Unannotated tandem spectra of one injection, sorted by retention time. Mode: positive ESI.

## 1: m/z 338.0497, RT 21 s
71.034 (22), 73.031 (5), 88.059 (16), 90.057 (4), 105.085 (4), 177.033 (97), 179.030 (100), 230.035 (4), 232.033 (7), 285.029 (15)

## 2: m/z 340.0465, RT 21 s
71.038 (14), 73.036 (8), 88.064 (12), 90.062 (7), 177.043 (35), 179.041 (100), 181.037 (35), 232.042 (5), 285.047 (5), 287.044 (10)

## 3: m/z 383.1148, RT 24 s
112.896 (5), 120.966 (12), 136.940 (100), 202.970 (32), 218.943 (64), 284.806 (4), 284.972 (50), 300.947 (84)

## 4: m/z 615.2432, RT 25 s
112.896 (53), 114.895 (61), 136.941 (43), 270.828 (44), 278.898 (42), 292.876 (61), 294.874 (83), 318.918 (55), 450.981 (35), 516.849 (100)

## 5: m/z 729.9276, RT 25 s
112.896 (56), 212.866 (44), 292.885 (83), 294.846 (26), 294.874 (77), 295.876 (64), 308.853 (53), 316.919 (100), 547.812 (53), 631.778 (38)

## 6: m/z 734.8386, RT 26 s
218.943 (13), 292.880 (50), 308.847 (14), 316.923 (20), 374.886 (12), 456.881 (43), 472.853 (39), 554.857 (59), 636.852 (22), 734.839 (100)

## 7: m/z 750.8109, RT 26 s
218.944 (26), 292.878 (100), 308.862 (27), 316.920 (33), 472.857 (76), 488.831 (26), 554.850 (50), 570.826 (53), 652.840 (46), 750.809 (78)

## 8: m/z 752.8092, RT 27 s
136.941 (19), 294.874 (61), 316.919 (32), 456.891 (20), 472.858 (25), 474.853 (33), 556.851 (23), 572.834 (58), 654.840 (38), 752.806 (100)

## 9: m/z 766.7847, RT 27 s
234.923 (23), 292.876 (82), 308.856 (28), 316.922 (23), 472.862 (49), 488.828 (49), 570.825 (75), 586.809 (53), 668.811 (49), 766.782 (100)

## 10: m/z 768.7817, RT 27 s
292.875 (62), 294.872 (80), 310.848 (35), 316.918 (66), 392.853 (38), 474.858 (57), 572.827 (100), 588.825 (51), 670.787 (38), 670.815 (34)

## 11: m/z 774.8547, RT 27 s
234.920 (20), 300.945 (20), 316.920 (75), 398.921 (26), 480.927 (26), 496.904 (72), 578.900 (57), 594.874 (68), 676.880 (41), 774.861 (100)

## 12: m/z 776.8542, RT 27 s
300.946 (15), 316.922 (34), 318.920 (34), 482.922 (13), 498.899 (44), 578.898 (20), 580.902 (31), 596.872 (45), 678.893 (22), 776.859 (100)

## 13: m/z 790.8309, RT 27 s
234.917 (44), 316.921 (95), 332.898 (55), 414.899 (73), 496.901 (62), 512.878 (82), 594.876 (98), 610.851 (80), 692.855 (51), 790.829 (100)

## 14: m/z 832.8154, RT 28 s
276.899 (35), 292.877 (62), 300.950 (28), 316.932 (29), 456.880 (57), 472.857 (80), 636.855 (40), 734.828 (66), 734.855 (46), 832.827 (100)

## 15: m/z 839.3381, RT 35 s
425.137 (28), 453.168 (100), 839.340 (11)

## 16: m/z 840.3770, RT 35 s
425.136 (30), 426.140 (27), 453.168 (96), 454.171 (100)

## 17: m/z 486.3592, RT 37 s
89.058 (4), 100.114 (6), 101.099 (3), 133.087 (3), 145.122 (5), 231.192 (4), 371.232 (4), 428.134 (2), 469.336 (39), 486.364 (100)

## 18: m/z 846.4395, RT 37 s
119.086 (11), 135.081 (3), 281.139 (6), 415.211 (100), 432.238 (41), 846.442 (16)

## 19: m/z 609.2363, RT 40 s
116.967 (10), 195.035 (100), 609.241 (41)

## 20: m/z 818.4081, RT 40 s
119.084 (11), 135.080 (2), 281.137 (5), 387.179 (21), 404.208 (14), 415.210 (100), 432.237 (46), 818.413 (22)

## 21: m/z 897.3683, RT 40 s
437.194 (8), 453.168 (100), 483.169 (62), 897.366 (19)

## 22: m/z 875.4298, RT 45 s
119.085 (6), 415.210 (28), 416.215 (23), 433.237 (2), 443.211 (4), 444.207 (6), 460.268 (91), 461.272 (100)

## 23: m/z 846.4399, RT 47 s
119.086 (9), 135.080 (2), 281.139 (6), 415.212 (100), 432.238 (34), 846.443 (11)

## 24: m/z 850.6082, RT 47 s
415.212 (11), 416.214 (13), 417.217 (21), 418.222 (16), 419.223 (6), 433.242 (5), 434.246 (9), 435.245 (7), 437.195 (5), 850.610 (100)

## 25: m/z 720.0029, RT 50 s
115.118 (5), 131.107 (1), 145.126 (4), 159.136 (6), 217.185 (5), 306.235 (6), 453.152 (20), 720.009 (100)

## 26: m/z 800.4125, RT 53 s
119.086 (10), 135.080 (3), 281.141 (8), 295.121 (2), 313.121 (16), 369.185 (64), 386.207 (31), 415.211 (100), 432.239 (30), 800.420 (19)

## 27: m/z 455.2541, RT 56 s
59.063 (28), 438.234 (1), 455.254 (100)

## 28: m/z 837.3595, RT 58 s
415.212 (4), 422.196 (3), 423.159 (100), 437.187 (4), 437.200 (2), 438.195 (9), 453.165 (98), 837.356 (22)

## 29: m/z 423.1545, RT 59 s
175.016 (1), 176.019 (1), 293.031 (2), 294.039 (1), 349.098 (3), 350.102 (10), 377.159 (1), 406.164 (13), 407.315 (1), 423.159 (100)

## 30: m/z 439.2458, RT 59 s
119.086 (100), 133.067 (35), 239.143 (23), 240.153 (10), 261.115 (59), 368.310 (17), 375.322 (8), 403.328 (17), 422.340 (13), 439.252 (75)

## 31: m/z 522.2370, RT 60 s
260.993 (5), 337.024 (10), 393.088 (37), 449.149 (100), 505.219 (7), 522.239 (14)

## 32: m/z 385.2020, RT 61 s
59.064 (2), 83.050 (3), 105.073 (5), 119.086 (4), 133.066 (100), 251.128 (45), 367.189 (6), 368.285 (5), 385.207 (16)

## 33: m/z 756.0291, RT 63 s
103.077 (2), 133.087 (3), 159.139 (5), 191.128 (3), 574.400 (3), 756.031 (100)

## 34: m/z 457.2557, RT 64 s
59.063 (16), 119.088 (3), 135.082 (3), 161.134 (15), 314.976 (3), 337.204 (18), 355.220 (3), 397.206 (3), 397.219 (3), 457.251 (100)

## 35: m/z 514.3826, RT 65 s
100.113 (100), 115.057 (7), 119.087 (68), 328.206 (9), 415.208 (78), 415.221 (35), 454.156 (7), 456.286 (54), 497.252 (29), 497.374 (49)

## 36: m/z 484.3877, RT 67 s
133.087 (8), 327.203 (25), 389.340 (7), 403.359 (32), 413.341 (29), 421.370 (12), 431.354 (50), 449.363 (42), 467.368 (78), 484.387 (100)

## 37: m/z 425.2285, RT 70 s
97.104 (22), 115.081 (31), 119.087 (52), 133.064 (51), 159.114 (18), 169.097 (19), 187.113 (100), 291.166 (87), 383.151 (29), 425.230 (75)

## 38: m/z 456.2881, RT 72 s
59.063 (10), 156.138 (18), 251.197 (2), 273.191 (1), 316.902 (1), 337.208 (1), 397.204 (5), 403.314 (4), 439.331 (2), 456.285 (100)

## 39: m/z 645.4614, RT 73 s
59.049 (17), 115.111 (23), 117.095 (47), 133.081 (13), 159.138 (55), 203.166 (78), 505.297 (49), 528.384 (100), 636.962 (27)

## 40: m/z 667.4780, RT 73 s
59.064 (4), 159.144 (6), 389.200 (7), 607.225 (8), 667.474 (100)

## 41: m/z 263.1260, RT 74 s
82.997 (24), 101.007 (45), 133.068 (32), 143.020 (79), 143.053 (57), 161.033 (40), 161.063 (40), 203.075 (55), 203.111 (44), 263.125 (100)

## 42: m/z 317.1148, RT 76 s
95.087 (5), 98.977 (4), 196.956 (18), 246.244 (3), 256.966 (53), 282.244 (19), 317.117 (100)

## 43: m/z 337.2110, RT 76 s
59.063 (100), 133.068 (10), 279.092 (20), 337.214 (60)

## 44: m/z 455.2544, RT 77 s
59.062 (45), 119.086 (8), 377.344 (3), 419.331 (9), 455.252 (100)

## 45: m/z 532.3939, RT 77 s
86.100 (2), 184.071 (2), 262.181 (3), 277.214 (6), 283.253 (3), 473.203 (24), 515.370 (5), 532.391 (100)

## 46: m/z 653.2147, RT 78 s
59.067 (11), 147.099 (4), 653.216 (100)

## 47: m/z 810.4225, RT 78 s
133.084 (9), 207.099 (3), 263.129 (14), 291.229 (5), 397.173 (4), 397.198 (100), 414.236 (17), 616.186 (25), 793.523 (28), 793.579 (8)

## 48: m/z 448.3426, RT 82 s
85.028 (6), 159.086 (3), 223.051 (6), 271.203 (11), 279.100 (3), 375.084 (3), 375.112 (5), 431.172 (71), 431.233 (5), 448.344 (100)

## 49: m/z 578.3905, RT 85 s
104.108 (3), 184.074 (16), 395.103 (3), 451.161 (6), 502.336 (8), 518.692 (2), 520.340 (100), 561.273 (4), 578.388 (14)

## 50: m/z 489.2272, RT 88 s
59.063 (28), 119.086 (6), 120.089 (3), 133.066 (8), 249.115 (9), 250.115 (9), 416.213 (4), 426.241 (3), 472.275 (10), 489.226 (100)

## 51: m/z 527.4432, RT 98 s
59.062 (23), 89.061 (3), 104.106 (5), 134.092 (2), 327.206 (7), 527.442 (100)

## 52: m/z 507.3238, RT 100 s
104.108 (16), 184.071 (27), 195.039 (10), 195.056 (5), 313.271 (7), 459.232 (9), 459.250 (21), 478.326 (33), 496.343 (100), 498.335 (7)

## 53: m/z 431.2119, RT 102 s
95.028 (2), 116.969 (2), 140.988 (4), 161.074 (4), 195.041 (11), 225.048 (8), 225.068 (8), 237.084 (12), 281.130 (2), 431.208 (100)

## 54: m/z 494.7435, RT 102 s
100.077 (3), 184.073 (45), 229.008 (6), 300.288 (100), 435.153 (9), 435.178 (12), 477.374 (3)

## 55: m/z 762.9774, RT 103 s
104.108 (5), 184.075 (4), 478.324 (3), 478.342 (3), 496.342 (6), 515.313 (14), 534.293 (2), 658.294 (1), 760.519 (7), 762.981 (100)

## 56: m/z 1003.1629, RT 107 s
478.323 (1), 496.337 (7), 497.344 (1), 518.318 (4), 754.987 (1), 910.537 (1), 991.656 (5), 991.692 (3), 992.670 (5), 1003.159 (100)

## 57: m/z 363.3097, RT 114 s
59.066 (2), 98.974 (8), 133.087 (24), 195.121 (60), 242.990 (16), 303.213 (100), 303.237 (9), 321.226 (28)

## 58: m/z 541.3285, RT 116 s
104.108 (9), 219.174 (7), 393.167 (4), 481.170 (4), 496.336 (10), 504.348 (10), 505.436 (4), 511.791 (9), 523.424 (8), 541.330 (100)

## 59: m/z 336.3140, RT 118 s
89.060 (23), 133.085 (8), 151.096 (100), 301.288 (4), 319.235 (2), 319.284 (41), 336.316 (30)

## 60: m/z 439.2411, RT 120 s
135.079 (2), 319.195 (100), 337.207 (24), 379.218 (21)

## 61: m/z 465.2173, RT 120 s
119.085 (12), 197.075 (13), 220.126 (36), 223.150 (20), 235.148 (100), 237.164 (34), 313.133 (13), 331.145 (47), 409.115 (11), 465.220 (18)

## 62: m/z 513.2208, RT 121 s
184.075 (5), 186.083 (6), 195.031 (5), 232.984 (7), 250.996 (5), 319.197 (13), 457.151 (100), 457.195 (3), 460.395 (3), 513.218 (91)

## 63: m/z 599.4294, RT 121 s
219.173 (3), 319.196 (100), 337.208 (25), 364.177 (3), 526.289 (5), 599.432 (77)

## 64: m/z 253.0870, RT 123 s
59.063 (43), 88.937 (2), 114.953 (2), 116.968 (64), 134.979 (6), 152.990 (2), 195.036 (100), 253.088 (13)

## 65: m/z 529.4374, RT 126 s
104.108 (11), 328.206 (10), 329.210 (10), 330.210 (10), 335.211 (7), 445.215 (5), 473.117 (14), 492.349 (14), 512.418 (7), 529.441 (100)

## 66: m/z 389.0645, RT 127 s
116.968 (22), 134.978 (5), 195.037 (100), 371.056 (18), 389.064 (5)

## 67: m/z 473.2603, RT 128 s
59.063 (27), 116.968 (5), 195.036 (10), 279.093 (3), 353.028 (4), 473.261 (100)

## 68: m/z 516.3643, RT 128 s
104.109 (3), 124.998 (5), 184.073 (11), 327.293 (4), 457.287 (33), 516.362 (100)

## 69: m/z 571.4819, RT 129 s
89.061 (18), 133.086 (32), 134.089 (10), 177.112 (19), 178.116 (8), 371.226 (73), 372.231 (100), 455.135 (24), 511.197 (18), 554.432 (28)

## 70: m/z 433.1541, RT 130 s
147.116 (5), 215.141 (3), 223.052 (9), 244.997 (5), 271.204 (8), 279.115 (9), 321.029 (20), 335.177 (12), 377.091 (42), 433.154 (100)

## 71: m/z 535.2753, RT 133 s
244.999 (4), 321.023 (4), 336.182 (4), 377.082 (9), 378.093 (22), 433.156 (39), 434.157 (100), 479.209 (7), 490.217 (15), 535.281 (64)

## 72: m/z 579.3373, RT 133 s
59.063 (2), 119.087 (18), 120.086 (15), 133.072 (4), 265.133 (5), 533.271 (17), 534.289 (50), 534.317 (3), 544.444 (1), 579.334 (100)

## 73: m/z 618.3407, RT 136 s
88.077 (11), 119.087 (5), 263.132 (7), 307.133 (1), 411.182 (1), 531.277 (39), 618.341 (100)

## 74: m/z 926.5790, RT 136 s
195.124 (5), 239.149 (16), 377.331 (10), 378.327 (10), 394.354 (11), 395.353 (14), 396.353 (4), 421.351 (14), 421.375 (6), 438.378 (100)

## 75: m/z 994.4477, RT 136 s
377.092 (19), 433.155 (34), 489.215 (100), 506.241 (33), 865.298 (11), 921.348 (5), 977.420 (8), 994.445 (45)

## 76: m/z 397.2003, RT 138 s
119.086 (45), 149.024 (16), 295.196 (12), 296.199 (35), 313.203 (12), 314.206 (17), 315.164 (21), 356.221 (15), 380.283 (10), 397.203 (100)

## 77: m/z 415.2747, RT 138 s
119.086 (4), 295.195 (100), 313.206 (48), 331.218 (5), 355.217 (25), 373.228 (7)

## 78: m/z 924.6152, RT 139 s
195.122 (26), 377.326 (59), 394.355 (100), 411.041 (4), 531.258 (7), 546.360 (4), 651.400 (3), 847.591 (5)

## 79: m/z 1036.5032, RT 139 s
119.087 (4), 397.199 (7), 411.186 (4), 489.215 (3), 531.274 (100), 547.262 (2), 548.300 (35), 1036.500 (33)

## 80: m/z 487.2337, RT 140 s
149.033 (3), 151.045 (2), 217.098 (9), 235.110 (29), 281.073 (12), 427.009 (21), 430.101 (3), 445.030 (5), 446.111 (7), 487.237 (100)

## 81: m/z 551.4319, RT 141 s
119.086 (12), 120.090 (9), 265.131 (6), 295.195 (92), 313.209 (40), 400.207 (9), 491.128 (7), 491.223 (14), 534.286 (100), 551.434 (76)

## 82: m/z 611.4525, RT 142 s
295.195 (95), 313.206 (40), 331.215 (9), 355.219 (12), 491.245 (7), 551.434 (100), 569.440 (11), 576.464 (13), 594.479 (9), 611.451 (25)

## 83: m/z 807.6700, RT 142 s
295.192 (48), 313.198 (9), 490.232 (32), 491.252 (11), 551.433 (100), 551.458 (8), 569.417 (17), 569.455 (19), 613.453 (12), 747.461 (22)

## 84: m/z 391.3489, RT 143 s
59.064 (78), 116.969 (13), 149.024 (100), 167.036 (26), 195.035 (22), 197.040 (14), 283.156 (12), 295.196 (10), 328.268 (19), 356.202 (11)

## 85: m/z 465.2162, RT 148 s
220.126 (35), 223.142 (11), 235.148 (100), 237.165 (12), 281.105 (11), 299.122 (10), 331.145 (98), 385.290 (4), 402.345 (4), 448.356 (4)

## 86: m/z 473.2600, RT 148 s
59.064 (12), 116.967 (3), 195.038 (22), 201.041 (3), 473.262 (100)

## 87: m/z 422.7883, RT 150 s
162.949 (10), 184.072 (29), 240.101 (18), 321.210 (80), 323.224 (34), 339.224 (26), 341.239 (13), 381.233 (19), 405.294 (12), 422.792 (100)

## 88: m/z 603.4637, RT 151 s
321.209 (100), 339.221 (36), 603.465 (84)

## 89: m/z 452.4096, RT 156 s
89.061 (13), 133.087 (20), 151.097 (2), 177.112 (6), 195.124 (3), 239.150 (100), 435.368 (43)

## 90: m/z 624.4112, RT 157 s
59.063 (24), 184.073 (6), 185.075 (3), 504.244 (3), 506.295 (4), 508.299 (4), 524.382 (3), 525.373 (15), 562.318 (23), 624.409 (100)

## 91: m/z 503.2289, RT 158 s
147.019 (11), 195.040 (2), 241.064 (5), 321.029 (36), 323.222 (3), 327.231 (7), 377.090 (100), 381.229 (6), 381.249 (3), 433.153 (25)

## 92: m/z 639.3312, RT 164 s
337.021 (5), 338.026 (4), 339.033 (4), 394.086 (4), 395.091 (5), 526.185 (9), 527.185 (23), 582.247 (25), 583.244 (100), 622.315 (10)

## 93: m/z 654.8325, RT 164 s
337.024 (8), 393.087 (7), 469.116 (4), 525.180 (23), 581.241 (75), 582.245 (5), 637.302 (100), 638.310 (16)

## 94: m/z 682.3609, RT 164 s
469.112 (1), 525.177 (3), 581.240 (11), 637.304 (20), 659.278 (1), 682.361 (100)

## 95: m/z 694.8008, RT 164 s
59.065 (13), 581.239 (55), 581.265 (30), 637.273 (5), 637.303 (82), 637.322 (16), 656.281 (35), 686.276 (49), 686.303 (33), 694.799 (100)

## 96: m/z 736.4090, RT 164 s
83.088 (1), 100.112 (12), 734.050 (1), 736.407 (100)

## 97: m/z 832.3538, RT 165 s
116.967 (6), 195.036 (100), 196.040 (19), 637.317 (3), 659.283 (4)

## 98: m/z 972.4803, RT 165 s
525.179 (2), 581.242 (14), 637.305 (100), 654.330 (25), 972.480 (19)

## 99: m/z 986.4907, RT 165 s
525.175 (7), 581.246 (23), 637.297 (100), 654.332 (23), 659.277 (9), 660.280 (10), 675.270 (6), 676.254 (8), 682.360 (79), 986.496 (38)

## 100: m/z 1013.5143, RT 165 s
376.326 (13), 637.296 (53), 654.326 (21), 659.279 (9), 695.340 (17), 736.395 (24), 736.416 (14), 974.932 (100), 1004.919 (9), 1013.524 (11)

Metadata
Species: Homo sapiens
Sample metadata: clinical group: stopped therapy within 6 months due to arthralgia; method: positive mode; treatment: aromatase inhibitor therapy; material: serum; time: 3 months
Dataset: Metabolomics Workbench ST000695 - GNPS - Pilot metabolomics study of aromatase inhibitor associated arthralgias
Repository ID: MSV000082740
